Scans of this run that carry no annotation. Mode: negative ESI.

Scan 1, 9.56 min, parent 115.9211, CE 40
115.921[100],99.926[39],100.926[1],99.906[1]

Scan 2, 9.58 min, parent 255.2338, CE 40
255.234[100],255.169[2],255.315[1]

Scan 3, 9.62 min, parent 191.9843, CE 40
59.014[100],107.927[7],75.068[3],92.129[2],73.093[2]

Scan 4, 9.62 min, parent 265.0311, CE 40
133.009[100],142.926[94],265.031[33],131.014[24],221.024[23],130.992[16],86.010[15]

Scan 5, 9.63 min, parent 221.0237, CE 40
221.024[100],89.002[9],177.969[6],59.014[5],124.153[3]

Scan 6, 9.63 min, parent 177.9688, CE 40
59.014[100],90.924[6],177.970[3],73.907[3],58.935[3]

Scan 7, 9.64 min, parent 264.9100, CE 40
133.010[100],142.925[79],264.912[62],220.904[19],221.024[18],243.955[18]

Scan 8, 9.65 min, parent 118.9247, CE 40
118.925[100],101.924[6],99.926[3],101.931[1],102.930[1],81.894[1],60.083[1],76.899[1]

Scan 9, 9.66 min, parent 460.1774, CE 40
302.295[100],143.047[40],104.034[29],190.218[28],88.865[28],135.994[27]

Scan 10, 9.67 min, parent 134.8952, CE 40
134.895[100],99.926[6],117.919[1],80.961[1]

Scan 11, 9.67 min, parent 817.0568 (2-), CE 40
1204.130[100],125.568[96],142.081[96],422.932[95],1624.114[94],508.859[91],905.518[88],194.109[80]

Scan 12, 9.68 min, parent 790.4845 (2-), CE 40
128.036[100],127.052[46],180.078[32],198.089[22],184.073[18],237.136[18],124.041[17],184.110[16],123.057[16],141.067[15]
167.047[15],180.115[13],113.036[13],113.072[13],181.063[12],140.083[11],534.234[11],167.083[11],109.041[11],166.063[10]
224.104[10],255.148[9]

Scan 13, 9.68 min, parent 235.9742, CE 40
59.014[100],191.985[8],235.974[5],208.951[3],60.017[2]

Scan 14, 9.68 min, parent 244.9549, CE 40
142.925[100],244.956[45],143.926[8]

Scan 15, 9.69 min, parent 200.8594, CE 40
99.926[100],200.860[70],59.014[9],100.926[4]

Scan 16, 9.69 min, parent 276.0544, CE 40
131.014[100],130.018[99],276.057[45],144.034[34],145.030[33],67.025[28]

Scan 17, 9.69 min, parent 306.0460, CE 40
175.022[100],288.034[84],174.025[72],81.973[56],131.139[52]

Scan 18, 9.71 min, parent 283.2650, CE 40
283.265[100],116.928[1]

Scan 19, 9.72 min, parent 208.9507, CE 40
178.912[100],208.951[21],59.014[21],107.927[16],55.961[10]

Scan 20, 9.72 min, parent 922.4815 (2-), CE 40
128.036[100],127.052[42],180.078[37],198.090[33],237.137[26],964.089[25],910.841[22],184.110[21],893.834[20],905.630[20]
255.149[20],918.908[19],958.921[19],994.580[18],181.062[18],935.387[18],1003.201[18],899.466[18],184.073[17],892.065[17]
937.125[17],952.591[17]

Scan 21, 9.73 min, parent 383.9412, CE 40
59.014[100],235.975[43],327.538[17],227.453[17],160.047[17],76.194[17],249.621[15]

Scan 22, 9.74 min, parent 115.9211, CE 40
115.921[100],99.926[42],100.926[1],99.906[1]

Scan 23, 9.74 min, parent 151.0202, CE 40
131.014[100],136.017[55],132.013[41],101.140[10],76.895[8]

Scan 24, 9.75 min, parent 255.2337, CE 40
255.234[100],143.925[1]

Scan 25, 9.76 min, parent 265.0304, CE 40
133.010[100],142.926[63],265.032[34],221.024[23],69.989[17],140.163[17],242.013[17],87.911[16]

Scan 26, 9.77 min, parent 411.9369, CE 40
59.014[100],167.003[81],203.217[78],286.928[72],237.736[72]

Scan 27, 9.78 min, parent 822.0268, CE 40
128.036[100],330.112[83],70.891[70],225.100[68],245.891[67]

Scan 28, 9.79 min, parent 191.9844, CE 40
59.014[100],107.927[4],90.924[3],96.872[2]

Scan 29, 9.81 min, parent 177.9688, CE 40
59.014[100],151.954[4],90.924[4],91.932[3]

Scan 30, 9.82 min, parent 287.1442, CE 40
152.965[100],172.959[92],219.254[91],141.833[82]

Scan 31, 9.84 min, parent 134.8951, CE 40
134.895[100],99.926[6]

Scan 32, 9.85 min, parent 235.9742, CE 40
59.014[100],191.985[7],235.974[5],208.951[3],60.017[2]

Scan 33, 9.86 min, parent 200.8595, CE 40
99.926[100],200.860[71],59.014[11],100.926[4],99.947[1],125.098[1]

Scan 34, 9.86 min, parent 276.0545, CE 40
131.014[100],130.018[75],145.030[60],276.053[47],233.042[37],101.137[32],167.065[29],133.945[29],67.893[27]

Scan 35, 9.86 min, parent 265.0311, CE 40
133.009[100],142.925[62],265.033[37],131.014[27],159.130[19],221.026[19],65.957[18],60.888[16]

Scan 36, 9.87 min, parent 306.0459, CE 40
288.037[100],175.021[68],174.025[58],65.993[32],85.900[29],64.898[26]

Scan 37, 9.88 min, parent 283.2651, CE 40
283.265[100],70.815[1]

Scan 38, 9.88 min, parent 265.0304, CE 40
133.009[100],142.925[49],131.013[29],265.032[21],116.946[14],65.991[13],169.856[13]

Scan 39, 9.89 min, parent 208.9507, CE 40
178.912[100],59.014[43],208.951[33],150.956[18]

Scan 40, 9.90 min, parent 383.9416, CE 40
59.014[100],235.974[50],50.970[20],84.100[20]

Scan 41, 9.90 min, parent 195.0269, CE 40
176.896[100],177.904[28],146.816[21]

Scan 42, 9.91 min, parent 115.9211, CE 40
115.921[100],99.926[42],100.926[1]

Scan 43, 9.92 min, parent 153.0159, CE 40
133.010[100],153.018[14],52.561[7],63.996[5]

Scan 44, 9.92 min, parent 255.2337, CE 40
255.234[100],255.170[1],255.314[1]

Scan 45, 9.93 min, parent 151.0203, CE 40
131.014[100],132.013[46],136.017[44],118.900[26]

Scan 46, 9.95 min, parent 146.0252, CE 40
146.025[100],107.858[6],109.615[5]

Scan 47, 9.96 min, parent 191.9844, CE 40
59.014[100],107.927[7],176.177[3],149.131[3],190.197[2],108.914[2]

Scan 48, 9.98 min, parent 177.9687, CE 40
59.014[100],91.921[4],56.545[4],91.038[4],64.738[3],150.785[3],167.458[3],85.767[3],52.371[3]

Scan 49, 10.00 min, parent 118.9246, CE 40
118.925[100],101.924[6],99.926[2],59.030[1]

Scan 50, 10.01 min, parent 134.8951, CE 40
134.895[100],99.926[6],128.917[1]

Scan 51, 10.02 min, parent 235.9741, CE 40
59.014[100],191.985[8],235.974[5],208.951[3],60.017[2]

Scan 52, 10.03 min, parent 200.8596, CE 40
99.926[100],200.860[66],59.014[9],100.926[4],99.946[2]

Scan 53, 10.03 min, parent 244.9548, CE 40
142.925[100],244.956[56],143.926[6],93.011[4],105.102[3],80.970[3]

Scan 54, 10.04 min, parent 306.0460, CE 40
288.037[100],174.025[88],175.022[58],302.283[42],131.014[34],183.137[33],88.085[32]

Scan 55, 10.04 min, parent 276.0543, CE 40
130.018[100],131.014[90],276.053[30],232.049[28],266.248[26]

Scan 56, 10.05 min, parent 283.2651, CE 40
283.265[100],283.340[1],283.171[1],283.322[1]

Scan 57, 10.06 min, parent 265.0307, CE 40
133.010[100],142.925[40],265.032[39],221.024[25],131.014[24],140.861[15],110.990[13]

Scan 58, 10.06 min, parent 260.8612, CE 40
130.018[100],129.021[31],142.926[30],131.014[27],217.035[17],260.863[17],242.850[12],243.032[11],218.031[7],73.074[6]
149.132[6]

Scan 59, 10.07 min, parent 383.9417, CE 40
59.014[100],235.974[50],302.302[24],287.697[21],76.019[20]

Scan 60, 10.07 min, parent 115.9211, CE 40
115.921[100],99.926[41],100.926[1]

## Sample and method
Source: Mus musculus
Acquired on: Thermo Q Exactive HF hybrid Orbitrap
Run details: material: anterior cingulate cortex; genotype: Shank3b knockout; sample source: Anterior Cingulate Cortex; chromatography: Reversed phase; Thermo Hypersil GOLD aQ (100 x 2.1mm,1.9um); treatment: KO
Study: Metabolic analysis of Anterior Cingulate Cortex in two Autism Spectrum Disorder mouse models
